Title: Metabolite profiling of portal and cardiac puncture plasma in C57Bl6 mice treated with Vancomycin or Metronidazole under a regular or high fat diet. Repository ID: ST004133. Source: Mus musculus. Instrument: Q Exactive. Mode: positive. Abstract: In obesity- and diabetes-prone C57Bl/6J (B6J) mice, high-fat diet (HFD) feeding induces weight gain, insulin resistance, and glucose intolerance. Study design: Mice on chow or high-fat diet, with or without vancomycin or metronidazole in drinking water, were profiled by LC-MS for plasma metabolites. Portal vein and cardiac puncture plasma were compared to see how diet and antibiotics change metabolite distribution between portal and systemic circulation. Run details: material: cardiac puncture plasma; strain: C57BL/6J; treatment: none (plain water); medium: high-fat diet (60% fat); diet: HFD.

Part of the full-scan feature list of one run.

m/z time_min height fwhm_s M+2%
223.987 0.91 4.6e5 57 -
111.020 0.98 6.2e5 4 -
177.038 0.98 4.3e5 6 -
194.065 0.98 3.3e5 6 -
74.096 1.01 7.3e5 3 -
223.073 1.02 5.7e5 5 -
144.981 1.02 3.6e5 1 -
206.047 1.03 2.4e5 5 -
134.059 1.04 5.3e5 6 -
279.135 1.04 2.0e5 7 -
211.110 1.04 2.8e5 7 -
112.017 1.04 2.7e5 17 -
250.986 1.05 1.5e6 16 -
250.036 1.05 7.3e5 7 4
74.096 1.05 6.9e5 4 -
132.530 1.05 2.5e5 14 -
131.533 1.09 5.8e5 33 -
112.017 1.09 2.6e5 18 -
369.349 1.09 1.7e6 6 4
151.096 1.11 1.9e6 55 -
74.096 1.11 7.1e5 6 -
212.148 1.14 2.1e5 71 -
196.125 1.15 2.3e5 73 -
111.020 1.16 6.1e5 11 -
168.122 1.16 4.4e5 53 -
283.173 1.16 1.8e5 76 -
473.954 1.19 1.7e5 5 -
241.002 1.20 6.4e5 7 -
189.061 1.20 1.7e5 3 -
74.096 1.22 7.1e5 10 -
201.975 1.23 3.4e5 7 38
144.981 1.23 2.5e5 8 -
146.979 1.25 1.7e5 8 -
195.122 1.27 2.8e6 72 -
163.132 1.27 8.3e5 14 -
85.039 1.27 2.6e5 29 -
130.060 1.29 5.9e5 16 -
111.020 1.29 5.7e5 2 -
296.043 1.30 2.7e5 14 -
173.077 1.30 2.2e5 13 -
189.061 1.30 1.7e5 2 -
163.132 1.32 7.8e5 7 -
111.020 1.32 6.2e5 4 -
116.984 1.34 4.2e5 2 -
312.885 1.35 4.5e5 6 -
140.106 1.35 2.3e5 64 -
506.790 1.35 2.2e5 6 -
344.225 1.35 1.9e5 78 -
114.986 1.36 5.0e5 6 -
116.984 1.36 4.9e5 2 -
310.887 1.37 4.5e5 6 -
508.788 1.37 2.2e5 6 -
74.096 1.38 6.6e5 7 -
112.017 1.40 2.6e5 3 -
112.017 1.42 2.6e5 2 -
239.147 1.42 9.8e5 75 -
256.174 1.42 4.3e5 74 -
300.199 1.43 4.2e5 76 -
86.096 1.44 3.1e5 2 -
372.358 1.49 1.7e5 6 -
257.224 1.50 1.8e5 6 -
319.224 1.50 3.3e5 5 -
367.333 1.51 8.1e5 7 -
175.147 1.51 4.0e5 6 -
219.209 1.51 2.0e5 6 -
716.619 1.52 8.6e5 6 -
295.224 1.52 5.9e5 6 -
76.733 1.52 5.2e5 6 -
135.116 1.52 3.9e5 6 -
147.116 1.52 3.4e5 6 -
76.732 1.52 2.9e5 6 -
149.132 1.52 2.8e5 6 -
76.845 1.52 2.4e5 6 -
79.400 1.52 2.0e5 6 -
673.585 1.52 1.9e5 6 -
161.131 1.52 5.0e5 6 -
243.209 1.52 3.6e5 6 -
293.209 1.52 2.1e5 6 -
706.606 1.52 1.8e5 6 -
203.178 1.52 1.7e5 6 -
692.618 1.53 1.7e6 6 4
688.596 1.53 3.3e5 6 -
610.179 1.53 2.9e5 4 34
121.100 1.53 2.4e5 7 -
303.229 1.53 1.7e5 6 -
698.601 1.53 1.7e5 5 -
666.613 1.53 9.1e5 7 16
532.436 1.53 7.8e5 4 7
702.206 1.53 6.1e5 3 -
658.536 1.53 5.8e5 4 -
776.223 1.53 3.8e5 3 50
516.424 1.53 3.2e5 4 -
515.410 1.53 2.6e5 5 -
638.567 1.53 2.5e5 4 -
612.551 1.53 2.4e5 5 -
305.245 1.53 2.2e5 6 -
680.474 1.54 2.2e6 5 11
219.173 1.54 7.9e5 5 -
636.551 1.54 4.8e5 5 -
634.535 1.54 4.2e5 5 -
660.551 1.54 4.1e5 5 -
708.505 1.54 2.5e5 4 -
313.271 1.54 2.5e5 7 -
544.454 1.54 1.8e5 5 -
536.162 1.55 5.8e5 3 28
703.207 1.55 3.5e5 3 33
610.535 1.55 2.6e5 5 -
339.287 1.55 2.5e5 7 -
337.271 1.55 2.0e5 6 -
638.331 1.55 1.4e6 5 9
621.305 1.55 1.1e6 4 -
628.189 1.55 6.7e5 3 41
488.391 1.55 2.3e5 7 -
281.155 1.55 1.7e5 3 -
554.172 1.57 6.2e5 3 31
576.462 1.57 3.5e5 3 -
447.344 1.57 6.6e5 5 -
682.357 1.57 4.7e5 4 -
419.313 1.57 4.5e5 5 -
371.313 1.57 2.9e5 6 -
409.181 1.57 2.4e5 4 41
371.098 1.58 9.2e5 4 19
445.117 1.58 2.0e5 5 -
688.493 1.58 1.7e5 5 -
531.271 1.58 2.7e6 4 8
548.298 1.58 2.1e6 4 8
391.281 1.58 1.0e6 5 -
656.333 1.58 6.3e5 5 -
223.062 1.58 4.8e5 5 -
363.250 1.58 4.0e5 4 -
393.203 1.58 3.9e5 4 -
297.080 1.58 2.2e5 4 -
377.226 1.60 5.5e5 4 -
475.375 1.60 3.5e5 5 -
72.701 1.60 3.3e5 5 -
745.510 1.60 3.2e5 5 -
576.328 1.60 2.7e5 5 -
463.127 1.60 2.7e5 3 22
202.016 1.60 2.1e5 3 -
72.700 1.60 1.7e5 5 -
448.398 1.61 1.7e5 4 -
461.396 1.61 2.7e5 4 -
405.369 1.61 2.6e5 5 -
474.376 1.61 2.6e5 5 -
447.381 1.61 2.5e5 4 -
546.398 1.61 1.7e5 4 -
403.230 1.61 1.7e5 3 -
558.396 1.61 9.3e5 3 -
420.329 1.61 7.2e5 4 -
217.103 1.61 2.6e5 4 -
572.411 1.61 2.0e5 4 -
469.363 1.61 1.9e5 4 -
443.334 1.61 1.8e5 4 -
544.381 1.62 8.4e5 3 -
431.349 1.62 6.6e5 4 -
397.292 1.62 6.3e5 3 -
149.022 1.62 6.1e5 6 -
446.345 1.62 5.6e5 3 -
477.391 1.62 3.8e5 4 -
353.118 1.62 3.4e5 4 -
144.981 1.62 3.0e5 1 -
518.402 1.62 2.9e5 4 -
746.497 1.62 2.6e5 3 -
277.214 1.62 2.3e5 15 -
788.279 1.62 2.2e5 3 -
263.235 1.62 2.0e5 5 -
186.075 1.62 1.7e5 6 -
395.276 1.62 1.7e5 4 -
415.302 1.62 2.7e6 3 3
279.230 1.62 8.8e5 10 -
281.245 1.62 6.5e5 5 -
460.360 1.62 4.7e5 3 -
437.284 1.62 3.1e5 3 -
251.199 1.62 2.8e5 6 -
618.416 1.62 2.6e5 4 -
632.431 1.62 2.0e5 4 -
730.467 1.62 1.8e5 4 -
718.467 1.63 2.1e6 3 12
172.114 1.63 1.6e6 5 -
430.313 1.63 1.3e6 3 -
299.256 1.63 9.9e5 5 -
790.523 1.63 7.7e5 3 14
518.367 1.63 6.1e5 4 -
337.141 1.63 6.1e5 3 -
387.271 1.63 5.4e5 3 -
251.045 1.63 4.2e5 3 -
716.452 1.63 3.9e5 3 -
150.054 1.63 3.9e5 3 -
225.183 1.63 3.3e5 5 -
535.321 1.63 3.1e5 3 -
732.482 1.63 3.1e5 3 -
501.375 1.63 2.4e5 3 -
222.096 1.63 2.2e5 6 -
313.141 1.63 2.1e5 3 -
207.173 1.63 1.9e5 5 -
458.344 1.63 1.8e5 3 -
502.334 1.63 2.4e6 3 -
506.235 1.63 1.5e6 3 7
516.350 1.63 1.3e6 3 -
182.080 1.63 9.4e5 3 -
